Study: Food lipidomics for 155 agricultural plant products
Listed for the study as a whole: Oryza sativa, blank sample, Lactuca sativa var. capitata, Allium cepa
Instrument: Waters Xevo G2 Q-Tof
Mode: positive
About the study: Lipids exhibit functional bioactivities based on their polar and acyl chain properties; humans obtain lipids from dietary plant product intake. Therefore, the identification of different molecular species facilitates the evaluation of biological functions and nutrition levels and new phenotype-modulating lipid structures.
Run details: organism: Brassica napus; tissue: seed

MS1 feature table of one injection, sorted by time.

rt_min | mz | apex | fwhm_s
6.54 | 945.769 | 5.1e2 | 4
6.54 | 164.962 | 3.5e2 | 3
6.54 | 244.191 | 3.4e2 | 3
6.55 | 973.806 | 9.2e2 | 2
6.55 | 425.376 | 8.7e2 | 4
6.55 | 719.657 | 7.9e2 | 1
6.55 | 794.684 | 5.4e2 | 6
6.55 | 1047.852 | 5.2e2 | 8
6.55 | 706.636 | 4.5e2 | 3
6.55 | 848.730 | 4.3e2 | 4
6.55 | 923.741 | 4.3e2 | 3
6.55 | 1018.835 | 4.0e2 | 6
6.55 | 127.115 | 3.6e2 | 5
6.55 | 407.363 | 8.4e2 | 3
6.55 | 1029.855 | 6.6e2 | 4
6.56 | 976.814 | 1.7e3 | 7
6.56 | 190.953 | 1.5e3 | 3
6.56 | 949.753 | 7.5e2 | 3
6.56 | 891.695 | 6.4e2 | 5
6.56 | 237.174 | 6.1e2 | 2
6.56 | 199.169 | 6.0e2 | 3
6.56 | 846.720 | 5.6e2 | 5
6.56 | 944.791 | 4.7e2 | 5
6.56 | 1011.829 | 3.9e2 | 5
6.56 | 157.133 | 3.8e2 | 3
6.56 | 228.196 | 1.9e3 | 12
6.56 | 151.098 | 1.1e3 | 2
6.56 | 684.615 | 1.0e3 | 3
6.56 | 1000.803 | 8.4e2 | 3
6.56 | 950.760 | 8.1e2 | 4
6.56 | 980.777 | 5.7e2 | 2
6.56 | 972.809 | 4.6e2 | 8
6.56 | 997.812 | 4.2e2 | 6
6.57 | 887.754 | 1.9e3 | 3
6.57 | 144.979 | 1.1e3 | 4
6.57 | 979.844 | 7.0e2 | 6
6.57 | 117.091 | 6.1e2 | 4
6.57 | 938.739 | 5.6e2 | 2
6.57 | 477.361 | 4.8e2 | 8
6.57 | 992.805 | 4.4e2 | 5
6.57 | 1028.833 | 3.2e2 | 7
6.58 | 139.045 | 6.5e2 | 2
6.58 | 327.073 | 4.5e2 | 3
6.58 | 972.793 | 4.0e2 | 6
6.58 | 1025.835 | 3.6e2 | 3
6.58 | 891.746 | 3.4e2 | 5
6.59 | 949.769 | 1.4e3 | 4
6.59 | 677.614 | 1.1e3 | 3
6.59 | 1010.836 | 9.1e2 | 3
6.59 | 102.092 | 4.1e2 | 8
6.59 | 766.676 | 3.5e2 | 10
6.59 | 952.781 | 3.4e2 | 4
6.60 | 1003.840 | 1.7e3 | 4
6.60 | 981.790 | 5.4e2 | 6
6.60 | 449.343 | 5.3e2 | 8
6.60 | 1060.896 | 4.9e2 | 3
6.60 | 1047.878 | 3.3e2 | 5
6.61 | 633.585 | 7.4e2 | 7
6.61 | 737.672 | 6.8e2 | 5
6.61 | 985.838 | 5.8e2 | 7
6.62 | 716.571 | 1.6e3 | 5
6.62 | 144.983 | 8.8e2 | 17
6.62 | 1023.801 | 8.5e2 | 3
6.62 | 395.352 | 6.3e2 | 4
6.62 | 765.672 | 5.7e2 | 10
6.62 | 698.633 | 5.2e2 | 9
6.62 | 1024.855 | 4.4e2 | 9
6.62 | 384.339 | 3.9e2 | 5
6.62 | 689.540 | 3.1e2 | 5
6.63 | 1002.828 | 1.9e3 | 11
6.63 | 171.147 | 1.6e3 | 9
6.63 | 546.522 | 1.2e3 | 5
6.63 | 420.312 | 1.1e3 | 5
6.63 | 517.291 | 1.0e3 | 3
6.63 | 697.664 | 9.2e2 | 6
6.63 | 339.290 | 6.0e2 | 5
6.63 | 309.223 | 5.8e2 | 6
6.63 | 1000.842 | 5.7e2 | 5
6.63 | 428.382 | 4.3e2 | 7
6.63 | 870.716 | 4.3e2 | 4
6.64 | 716.561 | 1.3e3 | 8
6.64 | 1005.849 | 1.1e3 | 5
6.64 | 371.325 | 6.4e2 | 5
6.64 | 928.769 | 5.2e2 | 13
6.64 | 877.722 | 5.1e2 | 9
6.64 | 678.602 | 4.8e2 | 4
6.64 | 226.180 | 4.2e2 | 7
6.64 | 784.631 | 4.1e2 | 5
6.64 | 130.052 | 4.0e2 | 6
6.65 | 838.706 | 7.6e2 | 2
6.65 | 961.819 | 6.2e2 | 8
6.65 | 237.172 | 5.3e2 | 5
6.65 | 156.115 | 4.5e2 | 6
6.65 | 166.958 | 4.1e2 | 8
6.65 | 1009.800 | 4.1e2 | 10
6.66 | 999.811 | 1.0e3 | 5
6.66 | 987.769 | 6.8e2 | 6
6.66 | 974.818 | 6.7e2 | 5
6.66 | 942.762 | 4.5e2 | 4
6.66 | 433.327 | 4.4e2 | 4
